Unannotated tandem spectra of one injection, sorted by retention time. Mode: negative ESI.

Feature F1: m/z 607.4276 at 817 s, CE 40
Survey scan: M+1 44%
(59.014,999) (61.952,282) (283.064,322) (547.404,932)

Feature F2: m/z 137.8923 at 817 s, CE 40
(55.069,106) (72.250,110) (81.679,117) (83.526,101) (137.892,999)

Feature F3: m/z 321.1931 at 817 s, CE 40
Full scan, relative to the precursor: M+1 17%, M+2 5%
(74.991,35) (76.970,430) (93.002,15) (94.981,85) (134.994,40) (136.974,27) (149.010,16) (150.989,82) (152.969,40) (287.151,70) (303.182,427) (304.185,19) (305.162,75) (321.193,999)

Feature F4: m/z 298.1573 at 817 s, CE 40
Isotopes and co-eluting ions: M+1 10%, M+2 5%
(69.049,6) (79.958,7) (116.929,9) (120.054,8) (183.013,244) (184.016,306) (185.008,28) (197.857,9) (280.238,19) (298.157,999)

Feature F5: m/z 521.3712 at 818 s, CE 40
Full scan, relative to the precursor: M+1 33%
(52.904,51) (113.872,59) (118.869,60) (163.094,66) (165.157,56) (199.171,999) (302.264,119) (302.307,238)

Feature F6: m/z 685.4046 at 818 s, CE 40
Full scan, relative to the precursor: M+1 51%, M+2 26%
(60.888,299) (60.954,320) (88.123,310) (89.979,349) (107.926,364) (302.311,466) (363.148,340) (381.157,999) (451.191,431) (468.203,377)

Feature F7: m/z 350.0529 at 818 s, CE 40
(156.201,271) (219.030,325) (287.932,261) (302.298,999) (307.934,273)

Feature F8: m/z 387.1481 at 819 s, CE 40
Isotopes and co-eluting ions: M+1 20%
(115.921,118) (116.929,999) (149.109,108) (302.278,234) (302.315,217) (343.140,358) (387.149,689)

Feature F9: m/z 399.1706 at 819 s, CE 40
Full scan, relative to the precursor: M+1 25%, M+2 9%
(154.948,999) (172.958,77) (381.160,33) (399.170,100)

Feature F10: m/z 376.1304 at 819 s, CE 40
(59.014,715) (67.947,129) (149.178,152) (199.171,999) (213.002,157) (376.131,858)

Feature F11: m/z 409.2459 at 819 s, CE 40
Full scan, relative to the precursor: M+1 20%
(59.014,786) (77.979,311) (151.019,298) (225.868,315) (302.310,999) (309.752,314) (397.455,372)

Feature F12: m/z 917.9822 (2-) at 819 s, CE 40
(129.197,153) (135.620,118) (137.960,158) (227.655,154) (290.087,283) (432.033,138) (622.928,142) (917.983,999)

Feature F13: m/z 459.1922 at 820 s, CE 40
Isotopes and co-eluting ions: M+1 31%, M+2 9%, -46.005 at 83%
(74.980,141) (87.914,153) (141.973,150) (154.948,999) (174.842,177) (203.025,150) (203.048,193) (302.287,722) (380.190,160) (399.171,316)

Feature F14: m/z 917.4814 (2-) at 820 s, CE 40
(180.861,212) (239.868,182) (282.275,182) (302.273,218) (302.306,248) (325.536,156) (917.486,999) (1544.866,240)

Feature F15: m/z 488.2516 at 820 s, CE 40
(65.962,508) (66.906,356) (95.075,351) (122.020,341) (130.018,418) (245.189,347) (245.779,325) (301.851,342) (302.283,808) (488.250,999)

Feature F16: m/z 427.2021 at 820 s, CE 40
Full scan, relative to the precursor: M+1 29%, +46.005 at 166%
(154.947,312) (156.136,202) (168.964,613) (182.979,999) (220.773,239) (395.177,323) (411.167,270) (427.201,354)

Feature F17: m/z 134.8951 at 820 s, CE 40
(99.926,51) (134.895,999)

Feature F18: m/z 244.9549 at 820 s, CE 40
(142.925,999) (143.925,75) (244.955,506)

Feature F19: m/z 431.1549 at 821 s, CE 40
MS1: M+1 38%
(51.066,193) (84.916,197) (85.961,227) (91.047,192) (116.929,802) (142.926,999) (160.936,584) (302.314,225) (343.146,259)

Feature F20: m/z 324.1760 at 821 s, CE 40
(76.970,190) (78.967,227) (96.101,140) (259.104,172) (288.153,166) (302.299,468) (306.160,999)

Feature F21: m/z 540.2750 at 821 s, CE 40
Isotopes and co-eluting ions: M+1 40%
(107.048,803) (136.918,753) (180.840,999) (303.350,821) (323.146,791)

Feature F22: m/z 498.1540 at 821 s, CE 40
(149.126,148) (167.930,174) (414.131,357) (438.137,614) (441.419,116) (456.142,999)

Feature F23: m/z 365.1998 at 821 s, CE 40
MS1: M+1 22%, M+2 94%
(58.930,158) (80.967,164) (115.921,208) (116.929,268) (120.977,999) (138.063,175) (138.988,248) (151.092,181) (180.891,203) (229.279,165)

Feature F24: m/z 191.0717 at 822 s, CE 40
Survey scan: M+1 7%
(59.014,999) (108.997,225) (148.939,473) (159.046,341)

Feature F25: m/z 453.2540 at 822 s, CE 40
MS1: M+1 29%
(59.014,999) (96.879,340) (102.976,318) (114.016,353) (302.292,639) (392.311,399)

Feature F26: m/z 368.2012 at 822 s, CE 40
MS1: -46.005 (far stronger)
(53.200,424) (131.194,463) (137.859,420) (302.303,999)

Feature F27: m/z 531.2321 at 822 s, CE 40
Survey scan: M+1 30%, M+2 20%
(96.045,729) (132.824,999) (138.176,904) (213.755,802) (244.998,699)

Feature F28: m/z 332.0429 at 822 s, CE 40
(106.926,384) (142.926,999) (195.105,454) (314.029,925)

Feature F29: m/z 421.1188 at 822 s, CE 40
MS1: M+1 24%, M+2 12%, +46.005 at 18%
(93.944,70) (99.927,129) (129.900,82) (177.905,67) (233.912,217) (236.864,148) (237.871,253) (251.923,281) (261.944,140) (406.096,97) (421.118,999)

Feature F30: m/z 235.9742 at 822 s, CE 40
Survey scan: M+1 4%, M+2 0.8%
(59.014,999) (60.017,20) (191.984,77) (208.951,26) (235.974,46)

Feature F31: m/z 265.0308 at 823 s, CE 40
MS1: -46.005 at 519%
(78.067,55) (96.960,502) (101.140,69) (131.015,268) (133.010,999) (142.925,93) (221.025,212) (222.896,67) (265.032,341)

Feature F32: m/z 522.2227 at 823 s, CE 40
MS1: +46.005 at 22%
(56.000,497) (61.992,700) (63.032,578) (122.147,635) (129.901,613) (504.207,999)

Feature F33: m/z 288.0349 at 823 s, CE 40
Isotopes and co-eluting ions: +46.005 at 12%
(89.013,113) (142.926,243) (165.113,136) (231.792,118) (236.042,113) (288.035,999)

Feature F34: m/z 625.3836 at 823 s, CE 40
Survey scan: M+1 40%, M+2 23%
(149.123,93) (167.854,95) (236.296,79) (260.147,83) (363.150,311) (381.160,999) (625.383,164)

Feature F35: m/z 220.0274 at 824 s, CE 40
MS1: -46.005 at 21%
(86.011,20) (88.006,47) (89.003,73) (92.945,17) (117.928,20) (118.926,31) (119.925,18) (143.925,43) (149.912,18) (171.907,17) (176.022,22) (202.016,34) (202.852,29) (220.027,999)

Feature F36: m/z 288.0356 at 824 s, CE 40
(50.467,136) (52.413,161) (53.234,127) (85.845,144) (288.035,999)

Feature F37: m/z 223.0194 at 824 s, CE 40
(74.991,999) (89.003,613) (99.926,704) (149.124,826) (192.117,674)

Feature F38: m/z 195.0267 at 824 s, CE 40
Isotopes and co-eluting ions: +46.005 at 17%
(59.014,729) (96.105,554) (116.929,595) (131.015,997) (132.013,999) (176.897,840) (177.019,662)

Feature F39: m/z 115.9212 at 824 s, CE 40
(99.926,406) (100.926,13) (115.921,999)

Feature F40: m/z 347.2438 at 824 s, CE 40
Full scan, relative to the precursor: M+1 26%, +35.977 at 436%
(104.904,410) (142.926,999) (277.106,513) (302.281,671) (302.313,542)

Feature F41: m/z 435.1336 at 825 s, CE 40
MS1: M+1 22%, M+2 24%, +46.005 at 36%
(86.967,284) (137.001,270) (171.178,278) (265.938,354) (370.252,304) (424.055,300) (435.134,999)

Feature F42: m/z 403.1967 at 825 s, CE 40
(76.971,239) (100.869,172) (303.182,422) (321.195,999)

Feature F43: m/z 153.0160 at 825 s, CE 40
(110.666,70) (120.897,90) (126.309,57) (133.010,999) (153.016,204)

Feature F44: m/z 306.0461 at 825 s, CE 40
(62.969,100) (130.017,179) (131.014,295) (174.025,883) (175.021,743) (262.040,148) (288.035,999) (302.293,168) (306.044,230)

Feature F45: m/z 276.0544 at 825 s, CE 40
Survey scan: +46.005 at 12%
(130.018,759) (131.014,999) (131.965,100) (142.925,183) (143.925,156) (144.034,302) (145.030,397) (154.992,98) (172.962,127) (232.047,247) (243.851,192) (261.862,186) (276.054,491)

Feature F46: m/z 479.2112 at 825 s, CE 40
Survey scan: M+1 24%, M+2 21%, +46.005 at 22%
(65.085,188) (116.929,467) (208.936,262) (302.307,395) (479.211,999)

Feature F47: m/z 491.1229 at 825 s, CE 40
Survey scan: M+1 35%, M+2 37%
(55.979,475) (103.995,400) (302.305,452) (395.041,378) (491.124,999)

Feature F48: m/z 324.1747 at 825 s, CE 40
(76.970,249) (78.967,175) (117.889,126) (306.160,999)

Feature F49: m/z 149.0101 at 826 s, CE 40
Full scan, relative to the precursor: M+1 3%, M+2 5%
(74.991,258) (93.002,122) (122.144,40) (149.010,999)

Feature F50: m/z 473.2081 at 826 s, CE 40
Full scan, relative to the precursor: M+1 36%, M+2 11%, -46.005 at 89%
(52.454,470) (59.312,490) (74.249,484) (126.369,683) (129.560,438) (144.230,463) (203.659,508) (243.265,526) (302.285,999) (355.617,633)

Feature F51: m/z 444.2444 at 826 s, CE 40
(69.987,162) (302.295,303) (400.287,170) (444.243,999)

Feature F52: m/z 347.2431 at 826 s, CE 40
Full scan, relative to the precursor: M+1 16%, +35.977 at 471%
(50.146,857) (58.590,824) (63.124,917) (69.069,904) (97.761,999) (205.567,921)

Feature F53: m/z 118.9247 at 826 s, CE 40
(75.058,5) (99.926,17) (101.924,44) (102.931,7) (118.925,999)

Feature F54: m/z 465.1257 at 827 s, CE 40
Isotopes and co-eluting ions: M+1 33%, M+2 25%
(59.014,177) (94.976,170) (116.929,999) (233.914,198) (251.923,304) (421.117,659) (465.125,953)

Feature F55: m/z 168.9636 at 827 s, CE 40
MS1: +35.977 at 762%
(65.468,90) (68.717,98) (91.841,98) (154.645,110) (154.948,999) (168.964,833)

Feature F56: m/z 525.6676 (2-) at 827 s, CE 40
(74.749,140) (78.417,160) (78.959,999) (78.987,149) (81.842,161) (134.048,381) (166.265,166) (200.031,197) (302.293,635) (507.207,177)

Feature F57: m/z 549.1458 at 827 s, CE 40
(83.065,363) (108.904,372) (142.925,999) (178.819,325) (479.783,383)

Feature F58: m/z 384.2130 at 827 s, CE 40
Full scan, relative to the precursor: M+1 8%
(59.014,999) (60.018,70) (63.033,50) (101.956,49) (235.974,102) (252.827,50) (289.338,53) (302.299,174) (324.193,99)

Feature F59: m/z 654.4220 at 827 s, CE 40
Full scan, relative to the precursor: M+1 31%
(302.280,242) (302.314,189) (338.993,182) (539.390,212) (619.968,224) (635.642,209) (654.423,999)

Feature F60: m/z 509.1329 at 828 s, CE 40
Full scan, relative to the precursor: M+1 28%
(101.135,191) (115.141,175) (116.929,999) (132.869,173) (302.306,663) (431.475,187)

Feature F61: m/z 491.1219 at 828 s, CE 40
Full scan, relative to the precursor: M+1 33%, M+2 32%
(61.905,208) (99.927,230) (142.926,357) (298.086,260) (302.278,552) (491.123,999)

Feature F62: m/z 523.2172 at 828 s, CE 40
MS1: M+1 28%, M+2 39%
(101.140,482) (116.929,573) (258.894,437) (403.689,471) (505.204,999)

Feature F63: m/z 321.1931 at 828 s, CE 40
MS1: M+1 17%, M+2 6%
(74.991,34) (76.970,446) (93.002,20) (94.981,90) (134.994,40) (136.974,25) (149.010,17) (150.989,90) (152.969,37) (287.151,66) (303.182,417) (304.183,19) (305.162,62) (321.193,999)

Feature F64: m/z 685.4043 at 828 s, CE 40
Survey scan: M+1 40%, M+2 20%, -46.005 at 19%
(300.878,256) (302.301,366) (381.158,999) (582.577,267) (625.380,438)

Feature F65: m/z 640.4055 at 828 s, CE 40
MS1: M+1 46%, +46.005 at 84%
(94.885,464) (128.065,561) (149.131,511) (183.126,515) (395.177,702) (497.967,536) (515.779,509) (640.399,999)

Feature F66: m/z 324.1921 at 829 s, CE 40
(72.034,124) (76.970,188) (78.967,247) (107.060,140) (224.900,131) (288.153,202) (306.158,999) (324.193,895)

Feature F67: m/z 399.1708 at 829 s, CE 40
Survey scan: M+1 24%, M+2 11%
(154.948,999) (172.959,76) (381.161,29) (399.171,98)

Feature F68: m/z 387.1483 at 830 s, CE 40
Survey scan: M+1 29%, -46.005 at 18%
(116.929,999) (229.967,70) (302.307,216) (343.143,365) (358.680,65) (387.151,495)

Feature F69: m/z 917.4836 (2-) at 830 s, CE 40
(129.453,90) (133.041,89) (166.039,91) (290.090,219) (302.296,171) (722.184,131) (917.482,999) (1130.495,104)

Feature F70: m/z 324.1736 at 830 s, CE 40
(76.971,137) (112.930,122) (116.126,136) (237.169,178) (288.150,195) (306.159,999)

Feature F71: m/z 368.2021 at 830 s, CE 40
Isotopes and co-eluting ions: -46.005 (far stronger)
(51.654,892) (55.001,880) (62.753,873) (73.440,771) (181.879,861) (302.294,999)

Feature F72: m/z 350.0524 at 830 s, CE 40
(202.978,999) (219.030,963) (280.022,874) (332.044,943)

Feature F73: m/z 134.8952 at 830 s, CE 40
(93.035,5) (99.926,60) (117.919,7) (120.977,9) (134.895,999)

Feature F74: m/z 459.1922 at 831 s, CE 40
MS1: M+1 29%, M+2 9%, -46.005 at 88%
(93.973,110) (116.900,91) (149.134,109) (154.948,999) (214.913,130) (247.890,109) (302.293,190) (349.772,123) (399.169,292) (399.928,104) (420.839,96)

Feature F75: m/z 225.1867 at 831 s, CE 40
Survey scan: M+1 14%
(104.972,6) (225.186,999)

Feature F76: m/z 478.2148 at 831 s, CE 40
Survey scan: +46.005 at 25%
(78.959,641) (101.140,260) (116.930,288) (124.890,243) (161.800,221) (182.790,243) (294.721,270) (302.275,399) (302.307,264) (344.934,230) (425.270,257) (478.214,999)

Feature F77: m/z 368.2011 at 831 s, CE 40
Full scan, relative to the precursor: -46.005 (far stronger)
(124.830,316) (150.122,313) (182.151,335) (208.064,315) (295.156,330) (302.292,999)

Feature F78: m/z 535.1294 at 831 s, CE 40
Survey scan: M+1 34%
(80.869,278) (134.852,265) (142.926,999) (194.991,289) (213.001,312) (535.137,425)

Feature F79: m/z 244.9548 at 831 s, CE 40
(142.925,999) (143.925,67) (244.955,514)

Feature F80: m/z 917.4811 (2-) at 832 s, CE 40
(170.128,95) (260.387,97) (290.088,272) (302.300,164) (310.902,99) (917.483,999) (1160.825,122) (1408.503,119) (1545.875,113)

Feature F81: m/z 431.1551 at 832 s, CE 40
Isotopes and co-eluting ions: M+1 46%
(114.933,215) (116.929,980) (142.926,745) (160.936,999) (172.956,255) (302.291,586) (343.142,492) (387.151,315) (425.485,217) (431.155,497)

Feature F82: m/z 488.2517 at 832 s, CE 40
(55.066,350) (65.011,297) (80.969,336) (130.018,451) (131.014,619) (162.129,443) (302.280,588) (384.387,387) (477.479,424) (488.250,999)

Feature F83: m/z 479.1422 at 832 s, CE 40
(60.986,322) (116.929,602) (127.044,366) (148.832,319) (173.010,314) (283.951,341) (421.117,385) (479.140,999)

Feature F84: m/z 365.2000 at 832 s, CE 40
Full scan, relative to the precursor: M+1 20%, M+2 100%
(120.977,999) (138.989,184) (141.929,164) (150.989,174) (302.283,270) (311.168,231) (365.197,284)

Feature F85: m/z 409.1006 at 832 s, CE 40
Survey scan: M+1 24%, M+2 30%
(59.014,39) (99.926,22) (100.934,49) (115.921,584) (116.929,999) (180.891,642) (329.142,68) (409.100,91)

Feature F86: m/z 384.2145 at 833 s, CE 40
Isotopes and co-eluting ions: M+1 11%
(54.000,50) (59.014,999) (60.018,96) (76.971,48) (235.974,78) (324.196,115)

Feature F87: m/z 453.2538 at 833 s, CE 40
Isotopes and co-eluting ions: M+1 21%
(59.014,999) (243.262,273) (302.292,302) (336.141,307)

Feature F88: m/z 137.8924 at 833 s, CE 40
(51.479,120) (101.149,145) (109.113,151) (112.107,111) (137.892,999)

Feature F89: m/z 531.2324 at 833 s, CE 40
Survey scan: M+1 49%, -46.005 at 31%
(75.331,999) (101.147,944) (208.257,888) (255.186,816)

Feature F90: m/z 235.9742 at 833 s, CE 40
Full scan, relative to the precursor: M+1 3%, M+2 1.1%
(59.014,999) (60.017,24) (191.985,78) (208.951,30) (235.974,49)

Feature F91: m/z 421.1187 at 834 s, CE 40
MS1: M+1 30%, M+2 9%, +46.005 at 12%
(67.884,33) (99.926,93) (177.083,38) (177.904,53) (210.056,38) (233.911,125) (234.919,143) (236.863,124) (237.871,176) (251.922,245) (261.943,101) (302.303,42) (406.095,90) (421.118,999)

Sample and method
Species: Mus musculus
Mass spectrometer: Thermo Q Exactive HF hybrid Orbitrap
Genotype: Shank3b knockout
Material: anterior cingulate cortex
Run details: sample source: Anterior Cingulate Cortex
Study: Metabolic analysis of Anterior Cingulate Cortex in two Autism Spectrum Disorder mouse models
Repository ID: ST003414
